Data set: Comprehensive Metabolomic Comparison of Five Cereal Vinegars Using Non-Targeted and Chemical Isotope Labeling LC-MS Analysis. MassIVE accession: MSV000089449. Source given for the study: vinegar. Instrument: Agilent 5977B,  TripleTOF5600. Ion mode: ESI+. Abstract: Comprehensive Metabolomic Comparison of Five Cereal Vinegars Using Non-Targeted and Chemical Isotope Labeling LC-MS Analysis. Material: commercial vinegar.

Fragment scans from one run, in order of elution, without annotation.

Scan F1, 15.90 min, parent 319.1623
high: 139.084 139.093 | mid: 56.972 65.041 91.053 117.073 126.089 154.087 167.068 167.081 168.067 189.096 | low: 70.065 70.072 81.038 86.099 178.124 188.111

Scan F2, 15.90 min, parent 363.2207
high: 73.034 135.115 136.120 195.137 196.141 292.206 345.122 | mid: 67.059 79.055 81.073 94.076 107.088 108.089 122.106 190.061 224.137 231.142 261.046

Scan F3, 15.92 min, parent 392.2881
high: 149.021 150.025 | mid: 86.099 | low: 57.078 105.073 117.070 120.079 121.030 162.053 183.116 197.123 233.150 239.087 275.204

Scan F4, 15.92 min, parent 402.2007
high: 120.080 194.117 200.106 | mid: 70.070 84.048 103.061 180.076 181.103 220.082 228.065 239.062 299.140 300.113 340.965 384.160 402.197 | low: 215.140 385.210

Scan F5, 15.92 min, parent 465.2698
high: 144.102 | mid: 70.067 86.099 181.095 257.188 | low: 185.126 208.111 209.085 209.092 225.116 278.128 419.188 447.204 447.239

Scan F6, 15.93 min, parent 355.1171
high: 137.060 355.114 | mid: 122.034 250.971 | low: 65.041 73.046 79.056 91.056 94.046 109.059 128.057 179.081 182.089 184.086 195.113 292.091 309.147 323.074

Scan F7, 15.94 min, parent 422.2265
high: 422.223 | mid: 210.112 404.208 | low: 70.068 86.095 120.080 182.113 195.062 196.059 279.143 291.197 307.158 309.122 309.148 360.147 378.221 404.168 406.148

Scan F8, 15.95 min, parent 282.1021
high: 167.036 223.065 241.072 | mid: 105.001 120.997 132.998 179.044 193.056 205.052 | low: 56.967 71.952 119.016 133.033 151.038 173.032 208.139 236.132 249.999

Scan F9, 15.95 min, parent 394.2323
high: 138.093 140.108 152.105 229.156 241.081 251.178 394.233 | mid: 70.068 110.094 116.069 138.087 150.027 154.119 176.059 182.077 210.138 279.154 279.172

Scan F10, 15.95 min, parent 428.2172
high: 186.087 235.137 281.136 281.152 382.204 | mid: 86.099 144.101 152.061 154.068 182.079 182.091 188.078 226.090 242.079 263.129 271.098 327.125 410.167

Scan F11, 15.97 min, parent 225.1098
high: 192.996 209.024 | mid: 116.994 135.010 166.971 178.985 191.019 209.041 | low: 69.033 81.071 83.052 105.032 164.976

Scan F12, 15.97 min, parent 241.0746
high: 167.042 179.041 223.065 | mid: 56.972 71.956 119.019 137.028 159.052 161.030 171.017 193.064 205.052 223.052 | low: 65.041 105.004 153.035 175.046 177.071

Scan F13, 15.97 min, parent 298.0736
high: 183.011 239.038 | mid: 138.982 221.027 249.992 257.049 | low: 70.958 72.939 124.965 126.949 141.000 193.033 195.010 208.028 221.017 266.015 282.048 282.060

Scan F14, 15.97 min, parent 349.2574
high: 95.088 175.152 229.075 259.204 277.218 303.092 304.141 331.160 | mid: 67.062 77.041 81.038 86.098 109.104 119.088 123.075 202.087 248.131 331.136

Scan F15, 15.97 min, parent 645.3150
high: 443.195 | mid: 223.066 241.073 645.324 | low: 143.071 167.036 176.079 193.052 425.207 465.184

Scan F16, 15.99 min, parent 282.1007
high: 179.033 223.066 241.072 | mid: 119.017 149.026 167.034 193.051 205.057 236.131 241.041 | low: 56.970 70.964 120.998 135.009 173.021 177.070 194.111 259.085

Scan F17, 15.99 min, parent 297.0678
high: 248.991 265.022 281.046 | mid: 113.974 191.000 205.017 207.029 210.032 | low: 55.937 73.051 157.966 178.999 181.997 183.088 203.001 250.966 266.998 281.070

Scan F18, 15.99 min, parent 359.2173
high: 86.097 200.115 200.121 200.128 241.068 313.134 | mid: 130.046 166.042 167.075 177.061 182.122 184.129 205.058 223.091 226.083 241.082 257.108 305.181

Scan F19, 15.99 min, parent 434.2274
high: 178.087 | mid: 132.084 241.089 291.172 319.160 | low: 70.070 116.071 130.063 136.072 159.115 231.090 242.079 269.111 291.152 291.205 295.171 337.161 434.228

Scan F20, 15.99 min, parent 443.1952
high: 241.075 443.192 | mid: 167.037 223.065 257.051 397.170 425.152 425.195 | low: 179.025 180.107 192.111 193.062 239.039 259.073 259.106 352.140 397.107 397.212

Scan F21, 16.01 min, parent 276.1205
high: 202.040 204.053 230.113 | mid: 103.057 120.045 148.908 153.130 159.041 184.124 188.066 230.123 | low: 77.037

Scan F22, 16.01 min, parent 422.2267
high: 422.226 | mid: 70.068 210.109 213.076 378.208 404.167 404.217 | low: 120.077 151.074 173.115 182.119 190.096 208.097 251.134 279.167 297.136 315.132 378.190

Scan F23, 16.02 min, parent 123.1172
high: 55.937 81.938 | mid: 50.021 71.931 72.937 77.043 78.040 79.055 | low: 56.965 77.034 80.048

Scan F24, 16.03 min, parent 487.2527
high: 263.140 487.246 | mid: 70.067 116.073 120.081 197.126 218.050 405.175 | low: 86.100 202.060 443.231

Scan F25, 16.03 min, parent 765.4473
high: 381.247 480.286 579.322 579.341 | mid: 187.106 381.269 409.227 409.244 480.257 579.368 | low: 147.098 296.161

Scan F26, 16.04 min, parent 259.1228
high: 154.065 181.075 259.125 | mid: 127.056 128.047 255.089 | low: 83.051 91.057 104.055 128.941 130.995 146.105 179.056 180.075 182.081 191.072 199.890 241.065

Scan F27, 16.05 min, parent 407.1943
high: 70.064 180.055 196.064 196.078 275.106 294.123 | mid: 95.047 97.062 114.054 189.052 196.100 209.104 212.127 256.079

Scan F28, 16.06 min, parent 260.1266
high: 260.124 | mid: 77.041 155.071 165.130 181.079 182.089 186.095 200.095 230.083 | low: 66.050 69.074 95.017 129.049 144.083 152.062 154.068 183.143

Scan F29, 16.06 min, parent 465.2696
high: 144.100 257.179 | mid: 70.067 86.098 167.073 181.090 217.131 421.228 447.218 | low: 84.048 118.068 352.137

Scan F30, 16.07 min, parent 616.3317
high: 279.135 | mid: 598.328 | low: 70.068 86.095 136.065 233.129

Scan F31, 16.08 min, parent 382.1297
high: 244.097 382.135 | mid: 216.102 364.119 | low: 110.058 121.030 127.053 128.963 130.070 135.043 187.095 198.083 215.084 216.066 216.088 247.913 270.090 354.134

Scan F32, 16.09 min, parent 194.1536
high: 107.049 135.044 194.150 | mid: 77.041 94.066 95.074 123.067 134.893 152.897 | low: 53.041 58.072 106.071 107.062

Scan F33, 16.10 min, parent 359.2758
high: 145.028 177.054 | mid: 89.041 117.033 147.091 149.057 165.104 | low: 72.084 78.038 86.100 134.036 160.140 183.115 206.141 211.057 219.066 227.139 228.172

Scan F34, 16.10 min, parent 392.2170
high: 149.018 149.026 150.026 392.219 | mid: 86.097 120.079 147.119 167.034 227.154 262.075 262.101 270.978 313.103 | low: 57.072 96.089 122.033 161.059 286.101

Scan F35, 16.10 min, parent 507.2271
high: 507.226 | mid: 144.101 184.132 196.076 296.167 301.080 329.144 375.195 394.198 489.239 | low: 72.083 158.094 176.991 213.119 281.110 291.163 319.223 461.256

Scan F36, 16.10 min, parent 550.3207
high: 550.315 | mid: 144.100 291.233 368.180 479.248 | low: 70.069 72.082 183.077 236.128 391.193 532.196

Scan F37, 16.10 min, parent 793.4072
high: 376.182 | mid: 136.077 279.139 305.140 489.283 | low: 426.230

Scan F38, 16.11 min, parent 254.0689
high: 98.976 153.021 | mid: 54.986 153.011 224.135 | low: 79.061

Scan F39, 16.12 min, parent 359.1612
high: 145.029 177.053 | mid: 89.040 117.035 147.092 149.059 165.103 | low: 72.082 86.098 131.069 134.038 171.151 172.153 183.109 299.088 341.101 342.108 359.163

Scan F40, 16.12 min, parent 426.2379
high: 120.081 154.087 267.159 | mid: 126.091 233.163 295.144 408.210 | low: 86.101 152.101 204.104 261.154 277.172 279.168 281.117 380.112 380.188 390.271 426.242

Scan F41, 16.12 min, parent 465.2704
high: 70.068 144.099 257.194 | mid: 86.096 137.071 179.149 181.098 205.162 209.099 214.117 257.177 318.060 424.148 | low: 84.050 91.056 95.084 159.042

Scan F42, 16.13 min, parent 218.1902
high: 200.134 218.193 | mid: 84.081 156.104 158.096 159.104 160.114 174.126 175.136 182.121 202.162 | low: 55.938 77.041 128.110 131.073 146.055 158.082 202.153

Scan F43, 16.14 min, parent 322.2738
high: 304.261 | mid: 146.095 161.120 174.127 286.250 322.273 | low: 120.080 131.076 133.086 134.096 144.081 148.113 160.110 179.128 202.161 258.230 303.299 304.164

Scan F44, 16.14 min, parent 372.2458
high: 267.998 356.077 | mid: 72.084 73.049 74.048 86.100 178.964 206.987 249.991 250.962 251.965 266.024 266.986 266.996 267.004 281.046 282.042 354.167

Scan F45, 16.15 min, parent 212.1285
high: 56.971 127.048 166.121 169.089 | mid: 71.068 78.987 86.100 153.014 164.074 168.085 | low: 82.063

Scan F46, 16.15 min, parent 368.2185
high: 144.102 | mid: 70.067 84.046 86.098 197.127 | low: 56.054 112.110 116.069 129.066 141.068 152.106 225.128 350.200

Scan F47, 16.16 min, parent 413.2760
high: 144.104 413.277 | mid: 70.067 197.129 323.122 368.207 395.163 | low: 72.085 84.047 86.104 156.169 168.087 209.133 238.111 254.138 303.124 368.225 368.247

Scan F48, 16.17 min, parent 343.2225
high: 86.098 | mid: 99.043 166.124 184.133 212.129 | low: 69.071 71.052 81.070 123.118 132.100 132.109 153.083 212.117 229.079 261.085 271.168 325.065 325.214

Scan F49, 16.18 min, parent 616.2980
high: 263.136 | mid: 70.066 | low: 86.100 264.062 345.039 354.185 381.150 383.124 442.179 473.261

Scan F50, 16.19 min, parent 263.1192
high: 219.094 233.106 234.111 | mid: 115.061 144.079 169.072 191.071 193.087 204.085 206.081 206.093 207.084 208.102 218.094 231.095 232.099 235.118 235.130

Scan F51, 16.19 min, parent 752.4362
high: 550.293 621.336 752.436 | mid: 408.250 430.279 435.247 436.260 493.273 493.300 549.304 620.349 734.418 | low: 86.099 299.162 408.270 418.236 549.275 620.321

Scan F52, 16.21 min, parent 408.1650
high: 163.076 165.050 194.082 219.138 313.114 355.104 373.131 390.138 | mid: 91.054 120.083 137.062 149.022 166.084 195.064 211.055 313.093 355.121 362.133

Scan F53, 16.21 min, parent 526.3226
high: 86.098 296.159 381.248 409.246 526.317 | mid: 157.133 231.161 231.177 263.121 268.166 409.225 462.159 508.195 508.324 | low: 70.065 185.143 197.133 209.087

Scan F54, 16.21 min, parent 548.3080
high: 548.307 | mid: 263.139 336.151 | low: 70.067 144.102 216.106 230.066 240.119 264.119 264.137 308.136 309.107 449.211 449.229 449.246 449.265 494.091 530.246

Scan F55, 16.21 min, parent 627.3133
high: 217.135 309.163 | mid: 70.068 144.097 212.107 240.105 337.153 388.226 422.067 484.201 484.225 609.251 | low: 84.047 245.131 336.081 388.215 456.215 563.183

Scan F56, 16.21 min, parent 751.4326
high: 407.263 435.263 492.293 549.302 620.315 620.343 751.423 | mid: 86.096 199.182 209.094 284.201 294.171 299.175 322.178 430.264 592.364 620.373 733.407

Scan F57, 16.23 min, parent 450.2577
high: 337.173 450.251 | mid: 238.106 | low: 69.069 86.098 120.078 128.106 156.106 192.101 206.119 247.097 250.118 252.113 263.090 291.174 318.094 319.153 319.172

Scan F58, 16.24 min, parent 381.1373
high: 381.141 | mid: 69.034 79.056 110.070 121.059 131.076 167.093 173.080 177.102 194.082 201.095 233.065 242.116 295.094 337.158 339.125 363.141 363.223

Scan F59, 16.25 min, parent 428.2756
high: 72.083 170.117 198.114 231.171 | mid: 146.055 152.105 184.142 212.130 279.174 297.164 329.150 382.159 410.226 | low: 86.098 99.043 170.105 210.096 311.202

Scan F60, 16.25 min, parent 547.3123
high: 263.138 | mid: 144.102 | low: 70.068 131.003 191.025 257.193 273.155 285.183 337.193 339.068 353.091 400.182

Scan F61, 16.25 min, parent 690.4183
high: 690.410 | mid: 271.175 299.167 412.252 525.335 | low: 86.098 186.085 199.181 227.175 228.134 254.144 367.237 384.254 464.226 480.327 497.346 525.354 672.384

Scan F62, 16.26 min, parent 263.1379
high: 233.113 235.143 | mid: 100.032 115.056 159.011 166.062 173.093 217.089 218.072 230.078 234.106 | low: 82.033 91.056 100.042 160.984 182.081 192.036 234.117

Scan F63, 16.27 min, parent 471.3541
high: 86.098 199.180 227.173 245.184 | mid: 189.060 237.061 323.115 340.125 340.244 453.233 | low: 69.072 72.078 154.088 235.002 308.092 340.259 471.353

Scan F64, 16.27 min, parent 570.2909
high: 185.102 342.148 455.220 570.298 | mid: 156.084 158.090 158.100 168.072 170.061 189.097 229.153 314.150 342.127 439.222 455.203 455.247 524.196 552.289

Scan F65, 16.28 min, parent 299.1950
high: 70.068 250.982 267.013 283.056 | mid: 67.059 112.072 112.083 140.068 180.993 185.063 205.024 227.122 248.990 281.063 281.189 | low: 79.056 140.012 283.033

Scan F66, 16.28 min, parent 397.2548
high: 397.259 | low: 81.074 124.081 195.088 213.092 222.094 250.066 325.128 379.224

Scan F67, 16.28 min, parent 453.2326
high: 197.126 259.127 400.148 | mid: 120.083 171.091 206.057 211.121 218.088 225.130 381.136 417.142 453.229 | low: 86.095 157.067 407.075

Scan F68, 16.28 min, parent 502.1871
high: 502.185 | mid: 484.172 | low: 81.034 132.102 149.101 189.085 234.028 267.080 280.103 301.094 318.144 342.138 428.176 466.173

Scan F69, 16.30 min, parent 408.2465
high: 295.161 408.248 | mid: 166.083 182.079 390.218 | low: 55.056 133.992 154.081 162.052 194.080 196.098 231.115 249.125 249.158 251.129 277.157 288.060 320.142

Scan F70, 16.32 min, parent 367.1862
high: 234.148 | mid: 86.095 222.140 236.111 321.076 349.203 349.251 350.166 | low: 91.054 93.074 103.045 135.098 149.067

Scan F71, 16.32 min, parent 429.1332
high: 133.991 234.047 | mid: 144.084 151.995 171.091 190.054 252.050 411.194 429.139 | low: 91.059 132.101 154.067 199.080 226.146 293.011 298.142 383.174 401.149

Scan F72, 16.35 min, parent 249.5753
high: 133.062 220.006 235.025 | mid: 56.969 105.073 115.053 117.068 128.060 147.983 161.061 167.070 184.993 190.996 196.061 204.010 204.978 205.983 229.060

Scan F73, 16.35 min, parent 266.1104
high: 122.017 146.066 152.110 218.095 | mid: 115.057 116.051 128.062 129.069 144.061 145.061 156.065 166.006 174.069 176.061 190.069 191.057 194.091 220.139

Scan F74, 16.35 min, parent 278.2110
high: 278.210 | mid: 136.079 155.104 206.976 | low: 67.058 91.055 109.103 122.058 122.068 123.064 135.041 167.069 178.123 192.144 232.138 238.972 260.168
